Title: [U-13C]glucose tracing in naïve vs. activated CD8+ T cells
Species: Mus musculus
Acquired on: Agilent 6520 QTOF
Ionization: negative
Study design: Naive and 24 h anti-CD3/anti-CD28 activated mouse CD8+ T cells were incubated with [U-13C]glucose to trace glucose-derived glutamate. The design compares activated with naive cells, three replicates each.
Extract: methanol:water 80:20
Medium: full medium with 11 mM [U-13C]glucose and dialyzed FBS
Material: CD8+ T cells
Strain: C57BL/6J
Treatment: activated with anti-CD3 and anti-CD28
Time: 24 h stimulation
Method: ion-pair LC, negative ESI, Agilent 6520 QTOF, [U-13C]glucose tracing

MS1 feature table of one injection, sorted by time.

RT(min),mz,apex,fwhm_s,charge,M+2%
1.85,731.035,1.6e3,2,-,-
1.85,773.035,1.6e3,2,-,-
1.85,699.042,1.5e3,2,-,-
1.85,747.039,1.5e3,1,-,-
1.85,783.043,1.5e3,1,-,-
1.85,767.047,1.5e3,1,-,-
1.85,753.041,1.5e3,2,-,-
1.85,763.036,1.4e3,2,-,-
1.85,769.040,1.4e3,2,-,-
1.85,751.048,1.4e3,2,-,-
1.85,781.028,1.4e3,1,-,-
1.85,735.037,1.3e3,2,-,-
1.85,777.040,1.3e3,2,-,-
1.86,121.031,4.9e3,1,-,-
1.86,225.003,4.9e3,1,-,-
1.86,273.005,4.2e3,2,-,-
1.86,269.002,4.2e3,1,-,-
1.86,254.997,4.1e3,1,-,-
1.86,182.996,3.5e3,1,-,-
1.86,463.329,3.0e3,1,-,-
1.86,203.005,2.8e3,1,-,-
1.86,639.029,2.6e3,3,-,-
1.86,197.000,2.6e3,1,-,-
1.86,477.344,2.3e3,1,-,-
1.86,719.040,2.2e3,2,-,-
1.86,205.001,2.2e3,1,-,-
1.86,741.034,1.8e3,2,-,-
1.86,449.313,1.8e3,1,-,-
1.86,759.042,1.8e3,2,-,-
1.86,737.046,1.6e3,1,-,-
1.86,729.031,1.5e3,2,-,-
1.86,757.035,1.5e3,2,-,-
1.86,418.043,1.5e3,1,-,-
1.86,99.044,1.5e3,1,-,-
1.86,749.041,1.4e3,2,-,-
1.86,791.042,1.4e3,2,-,-
1.86,403.236,4.1e3,1,-,-
1.86,407.266,3.8e3,1,-,-
1.86,223.011,3.6e3,1,-,-
1.86,393.253,3.4e3,1,-,-
1.86,142.992,2.7e3,1,-,-
1.86,400.188,1.3e3,1,-,-
1.86,331.130,1.2e3,1,-,-
1.87,333.157,4.6e3,1,-,-
1.87,132.057,3.5e3,1,-,-
1.87,379.233,2.6e3,1,-,-
1.87,483.308,2.2e3,1,-,-
1.87,209.087,1.5e3,1,-,-
1.87,90.018,4.5e3,1,-,-
1.87,441.264,2.5e3,1,-,-
1.87,173.000,2.2e3,3,-,-
1.87,59.013,3.4e3,2,-,-
1.87,202.999,2.9e3,1,-,-
1.88,136.961,3.4e3,1,-,-
1.88,135.971,2.6e3,1,-,-
1.88,363.224,1.3e3,1,-,-
1.88,175.062,3.3e3,2,-,-
1.88,305.216,1.7e3,2,-,-
1.88,295.139,1.5e3,1,-,-
1.88,226.006,1.4e3,2,-,-
1.89,85.028,3.0e3,1,-,-
1.89,291.204,1.6e3,1,-,-
1.89,236.099,3.9e3,1,-,-
1.89,307.165,3.5e3,1,-,-
1.89,153.002,2.8e3,1,-,-
1.90,149.027,1.7e3,3,-,-
1.91,69.998,2.9e3,6,-,-
1.91,285.129,2.8e3,2,1,-
1.98,126.905,3.8e3,1,-,-
1.99,71.013,4.8e3,1,-,-
1.99,242.015,3.3e3,2,-,-
1.99,341.179,1.3e3,2,-,-
1.99,154.999,1.2e3,1,-,-
2.00,203.000,2.4e3,2,-,-
2.00,103.038,2.4e3,4,-,-
2.00,349.007,1.3e3,4,-,-
2.01,182.992,1.4e3,5,-,-
2.01,323.011,1.8e3,5,-,-
2.02,249.155,3.3e3,3,1,13
2.02,291.012,1.7e3,3,-,-
2.02,245.001,1.6e3,4,-,-
2.02,141.005,1.3e3,1,-,-
2.02,423.008,1.2e3,7,-,-
2.02,276.997,1.6e3,2,-,-
2.02,319.005,1.4e3,4,-,-
2.02,429.016,1.2e3,4,-,-
2.02,373.011,1.6e3,2,-,-
2.02,291.009,1.6e3,4,-,-
2.02,290.063,1.5e3,2,-,-
2.03,265.075,1.5e3,3,-,-
2.03,307.007,1.3e3,5,-,-
2.03,331.006,1.3e3,7,-,-
2.03,187.048,3.0e3,1,-,-
2.03,144.041,2.7e3,2,-,-
2.03,114.995,2.2e3,2,-,-
2.04,226.992,3.1e3,4,-,-
2.04,202.056,2.5e3,3,-,-
2.04,176.039,1.7e3,1,-,-
2.04,355.014,1.6e3,6,-,-
2.04,319.011,1.4e3,3,-,-
2.04,359.006,1.4e3,4,-,-
2.04,226.989,3.3e3,3,-,-
2.04,248.984,2.1e3,3,-,-
2.04,194.999,1.4e3,7,-,-
2.04,341.006,1.7e3,4,-,-
2.05,124.992,3.0e3,2,-,-
2.05,277.001,1.8e3,2,-,-
2.05,287.009,1.2e3,3,-,-
2.05,371.062,4.2e3,2,1,-
2.05,259.004,2.1e3,5,-,-
2.05,244.997,1.8e3,7,-,-
2.05,339.011,1.4e3,10,-,-
2.05,381.010,1.3e3,6,-,-
2.05,223.017,1.3e3,8,-,-
2.05,235.002,1.2e3,3,-,-
2.06,273.015,1.5e3,4,-,-
2.06,387.018,1.5e3,9,-,-
2.06,333.016,1.4e3,6,-,-
2.06,301.011,1.3e3,5,-,-
2.06,377.013,1.3e3,15,-,-
2.06,173.043,1.2e3,1,-,-
2.06,241.010,2.4e3,6,-,-
2.06,373.017,2.0e3,2,-,-
2.06,309.005,1.7e3,14,-,-
2.06,273.019,1.6e3,3,-,-
2.06,281.003,1.4e3,6,-,-
2.06,369.014,1.3e3,6,-,-
2.06,375.009,1.3e3,14,-,-
2.07,92.034,4.8e3,3,-,-
2.07,191.058,2.4e3,1,-,-
2.07,133.049,2.0e3,3,-,-
2.07,291.010,2.0e3,5,-,-
2.07,267.011,1.6e3,2,-,-
2.07,397.000,1.6e3,4,-,-
2.07,469.024,1.3e3,17,-,-
2.07,451.022,1.3e3,11,-,-
2.07,349.011,1.3e3,9,-,-
2.07,295.004,1.2e3,4,-,-
2.07,383.016,1.2e3,12,-,-
2.07,317.009,1.2e3,6,-,-
2.07,433.018,1.2e3,7,-,-
2.07,435.014,1.2e3,9,-,-
2.07,351.014,1.2e3,6,-,-
2.07,185.027,3.7e3,3,-,-
2.07,199.009,2.9e3,2,-,-
2.07,161.046,2.2e3,7,-,-
2.07,209.007,2.2e3,12,-,-
2.07,341.010,1.9e3,2,-,-
2.07,359.006,1.4e3,11,-,-
2.07,130.993,1.3e3,3,-,-
2.07,285.005,1.9e3,3,-,-
2.07,177.001,1.6e3,8,-,-
2.07,431.012,1.4e3,7,-,-
2.08,181.011,2.3e3,2,-,-
2.08,319.136,1.5e3,2,-,-
2.08,208.047,4.1e3,1,-,-
2.08,161.045,2.2e3,10,-,-
2.08,233.021,2.2e3,1,-,-
2.08,210.053,2.0e3,1,-,-
2.08,437.221,1.8e3,3,-,-
2.08,255.080,1.6e3,3,-,-
2.08,148.025,1.3e3,7,-,-
2.09,256.079,3.0e3,2,1,-
2.09,73.019,2.1e3,1,-,-
2.09,72.016,1.9e3,1,-,-
2.09,88.039,1.5e3,5,-,-
2.09,74.023,1.4e3,1,-,-
2.09,90.018,4.2e3,2,-,-
2.09,301.124,1.8e3,5,-,-
2.10,239.061,3.3e3,2,-,-
2.11,355.208,1.3e3,2,-,-
2.11,194.999,1.2e3,8,-,-
2.12,325.188,4.2e3,3,1,10
2.13,117.021,1.5e3,1,-,-
2.14,177.021,1.5e3,3,-,-
2.14,339.205,1.6e3,3,1,-
2.15,117.018,1.6e3,1,-,-
2.15,379.010,1.4e3,8,-,-
2.15,131.034,1.8e3,5,-,-
2.15,273.015,1.2e3,6,-,-
2.16,171.012,1.6e3,4,-,-
2.16,297.158,1.5e3,3,1,-
2.17,223.021,1.7e3,3,-,-
2.17,297.155,1.6e3,5,-,-
2.17,180.990,1.3e3,3,-,-
2.18,153.001,1.3e3,2,-,-
2.18,259.008,1.4e3,2,-,-
2.19,437.016,1.5e3,6,-,-
2.20,333.101,1.2e3,6,-,-
2.20,519.024,1.2e3,19,-,-
2.22,343.007,1.8e3,18,-,-
2.23,114.992,3.3e3,15,-,-
2.23,323.010,1.7e3,10,-,-
2.24,188.986,2.3e3,5,-,-
2.25,259.005,1.7e3,13,-,-
2.25,331.005,1.4e3,4,-,-
2.25,244.995,1.5e3,2,-,-
2.25,423.008,1.4e3,4,-,-
2.26,277.000,1.3e3,10,-,-
2.27,355.014,1.8e3,15,-,-
2.28,248.975,3.1e3,2,-,-
2.28,287.002,1.2e3,2,-,-
2.28,170.993,2.3e3,4,-,-
2.29,281.002,1.3e3,18,-,-
2.29,282.105,1.2e3,21,-,-
2.29,383.018,1.2e3,15,-,-
2.29,264.998,1.5e3,13,-,-
2.30,245.000,1.8e3,7,-,-
2.30,330.999,1.3e3,3,-,-
2.30,305.013,1.6e3,14,-,-
2.30,146.968,1.5e3,13,-,-
2.30,403.015,1.2e3,13,-,-
2.30,220.996,1.3e3,6,-,-
2.31,297.155,1.5e3,3,-,-
2.31,487.020,1.3e3,19,-,-
2.31,278.995,1.4e3,18,-,-
2.31,317.005,1.2e3,15,-,-
2.31,327.005,1.2e3,14,-,-
2.32,337.017,1.5e3,4,-,-
2.32,395.009,1.3e3,14,-,-
2.32,421.016,1.3e3,5,-,-
2.32,194.999,1.5e3,3,-,-
2.33,241.009,2.1e3,6,-,-
2.33,407.010,1.3e3,6,-,-
2.33,263.002,1.2e3,7,-,-
2.33,301.006,1.4e3,9,-,-
2.34,209.004,1.6e3,4,-,-
2.34,401.015,1.4e3,6,-,-
2.34,303.006,1.3e3,4,-,-
2.35,435.015,1.3e3,14,-,-
2.35,307.005,1.5e3,12,-,-
2.35,369.014,1.3e3,3,-,-
2.35,221.000,1.2e3,6,-,-
2.35,341.006,2.4e3,45,-,-
2.35,375.009,1.9e3,14,-,-
2.35,294.998,1.2e3,4,-,-
2.36,325.004,1.4e3,8,-,-
2.36,451.020,1.3e3,18,-,-
2.36,369.007,1.4e3,2,-,-
2.36,287.009,1.4e3,3,-,-
2.36,285.006,1.4e3,2,-,-
2.36,413.008,1.3e3,6,-,-
2.36,379.007,1.3e3,2,-,-
2.37,275.001,1.2e3,5,-,-
2.37,357.009,1.5e3,5,-,-
2.37,351.010,1.5e3,17,-,-
2.37,453.016,1.3e3,5,-,-
2.37,200.993,1.2e3,4,-,-
2.37,313.006,1.2e3,14,-,-
2.38,455.014,1.6e3,36,-,-
2.38,439.014,1.3e3,16,-,-
2.38,180.985,1.3e3,2,-,-
2.39,197.965,1.3e3,22,-,-
2.39,481.016,1.2e3,10,-,-
2.39,395.011,1.5e3,1,-,-
2.39,335.008,1.4e3,25,-,-
2.39,132.057,1.3e3,10,-,-
2.39,505.020,1.3e3,10,-,-
2.39,367.008,1.2e3,4,-,-
2.39,327.003,1.5e3,6,-,-
2.39,295.002,1.2e3,6,-,-
2.40,269.000,1.8e3,15,-,-
2.40,401.014,1.4e3,8,-,-
2.40,317.003,1.3e3,4,-,-
2.40,303.008,1.3e3,3,-,-
2.40,483.026,1.3e3,3,-,-
2.41,437.018,1.7e3,19,-,-
2.41,363.009,1.5e3,4,-,-
2.41,287.005,1.3e3,3,-,-
2.41,305.016,1.3e3,1,-,-
2.41,345.004,1.3e3,3,-,-
2.41,407.007,1.2e3,2,-,-
2.41,216.992,1.2e3,3,-,-
2.41,385.012,1.4e3,23,-,-
2.41,329.002,1.3e3,23,-,-
2.41,353.006,1.2e3,1,-,-
2.41,431.013,1.2e3,6,-,-
2.41,251.002,1.5e3,14,-,-
2.41,395.006,1.3e3,1,-,-
2.42,433.014,1.4e3,4,-,-
2.42,337.018,1.6e3,2,-,-
2.43,280.997,1.4e3,6,-,-
2.43,218.991,1.6e3,3,-,-
2.43,236.996,1.3e3,1,-,-
2.43,361.003,1.9e3,23,-,-
2.43,134.894,1.6e3,34,-,-
2.43,301.006,1.5e3,2,-,-
2.43,263.003,1.3e3,4,-,-
2.43,363.012,1.3e3,7,-,-
2.43,471.015,1.3e3,8,-,-
2.43,531.020,1.2e3,7,-,-
2.44,333.012,1.4e3,5,-,-
2.44,449.015,1.2e3,2,-,-
2.44,114.991,2.5e3,7,-,-
2.44,395.010,1.3e3,3,-,-
2.45,405.015,1.6e3,13,-,-
2.45,281.002,1.5e3,2,-,-
2.45,473.014,1.4e3,46,-,-
2.45,345.009,1.4e3,4,-,-
2.45,241.011,1.9e3,2,-,-
2.45,301.003,1.5e3,6,-,-
2.45,473.017,1.3e3,4,-,-
2.45,403.012,1.3e3,3,-,-
2.45,256.998,1.3e3,14,-,-
2.45,383.012,1.2e3,2,-,-
2.46,355.015,2.0e3,13,-,-
2.46,337.013,1.5e3,9,-,-
2.46,387.016,1.5e3,16,-,-
2.46,371.012,1.2e3,6,-,-
2.46,411.012,1.2e3,5,-,-
2.46,441.011,1.4e3,29,-,-
2.46,230.997,1.3e3,4,-,-
2.47,351.011,1.4e3,3,-,-
2.47,349.004,1.3e3,2,-,-
2.47,439.017,1.2e3,8,-,-
2.47,274.998,1.4e3,2,-,-
2.47,369.009,1.3e3,4,-,-
2.48,226.990,3.8e3,8,-,-
2.48,289.006,1.5e3,9,-,-
2.48,236.994,1.3e3,1,-,-
2.48,483.018,1.2e3,7,-,-
2.48,389.011,1.3e3,7,-,-
2.48,303.004,1.2e3,3,-,-
2.48,238.998,1.2e3,10,-,-
2.48,391.006,1.9e3,54,-,-
2.48,339.008,1.9e3,19,-,-
2.48,413.009,1.2e3,2,-,-
2.49,327.001,1.4e3,7,-,-
2.49,407.007,1.4e3,5,-,-
2.49,377.006,1.5e3,9,-,-
2.49,351.006,1.5e3,7,-,-
2.49,381.004,1.5e3,14,-,-
2.49,333.011,1.4e3,1,-,-
2.49,419.012,1.4e3,2,-,-
2.49,397.012,1.2e3,8,-,-
2.50,335.004,1.3e3,3,-,-
2.50,369.015,1.2e3,3,-,-
2.50,469.021,1.4e3,13,-,-
2.50,487.022,1.3e3,2,-,-
2.50,260.997,1.2e3,4,-,-
2.51,259.004,2.6e3,18,-,-
2.51,383.012,1.3e3,3,-,-
2.51,385.008,1.2e3,3,-,-
2.51,381.010,1.2e3,6,-,-
2.52,323.012,2.3e3,18,-,-
2.52,294.996,1.6e3,4,-,-
2.52,289.008,1.4e3,10,-,-
2.52,223.015,1.3e3,5,-,-
2.52,403.015,1.2e3,4,-,-
2.52,262.999,1.2e3,4,-,-
2.52,276.997,2.4e3,2,-,-
2.52,313.007,1.5e3,9,-,-
2.52,231.000,1.4e3,6,-,-
2.52,407.010,1.2e3,16,-,-
2.52,345.004,1.3e3,4,-,-
2.52,236.993,1.2e3,3,-,-
2.53,357.004,1.7e3,2,-,-
2.53,319.005,1.6e3,11,-,-
2.53,367.012,1.3e3,3,-,-
2.53,415.015,1.2e3,7,-,-
2.53,303.003,1.2e3,4,-,-
2.54,363.010,1.4e3,15,-,-
2.54,439.013,1.2e3,5,-,-
2.54,427.015,1.2e3,7,-,-
2.54,115.000,4.5e3,10,-,-
2.54,423.010,1.7e3,40,-,-
2.54,333.010,1.3e3,2,-,-
2.54,275.001,1.3e3,4,-,-
2.54,413.013,1.2e3,5,-,-
2.54,353.006,1.4e3,2,-,-
2.54,287.004,1.3e3,6,-,-
2.54,317.005,1.3e3,9,-,-
2.55,405.014,1.8e3,17,-,-
2.55,285.002,1.5e3,5,-,-
2.55,431.008,1.4e3,6,-,-
2.55,329.000,1.3e3,2,-,-
2.55,371.007,1.4e3,5,-,-
2.55,349.009,1.3e3,7,-,-
2.56,345.000,1.5e3,2,-,-
2.56,389.008,1.4e3,10,-,-
2.56,274.997,1.4e3,2,-,-
2.56,315.007,1.2e3,6,-,-
2.56,226.992,3.9e3,7,-,-
2.56,337.010,1.4e3,4,-,-
2.56,457.014,1.3e3,28,-,-
2.56,129.017,1.2e3,8,-,-
2.57,327.001,1.5e3,6,-,-
2.57,431.014,1.2e3,7,-,-
2.57,323.009,2.0e3,6,-,-
2.57,295.001,1.4e3,1,-,-
2.57,397.009,1.3e3,9,-,-
2.57,223.015,1.2e3,4,-,-
2.58,276.999,2.7e3,15,-,-
2.58,321.010,1.6e3,27,-,-
2.58,225.000,1.4e3,2,-,-
2.58,345.006,1.3e3,6,-,-
2.58,367.011,1.2e3,1,-,-
2.58,281.001,1.8e3,2,1,-
2.58,305.014,1.7e3,2,-,-
2.58,335.008,1.4e3,5,-,-
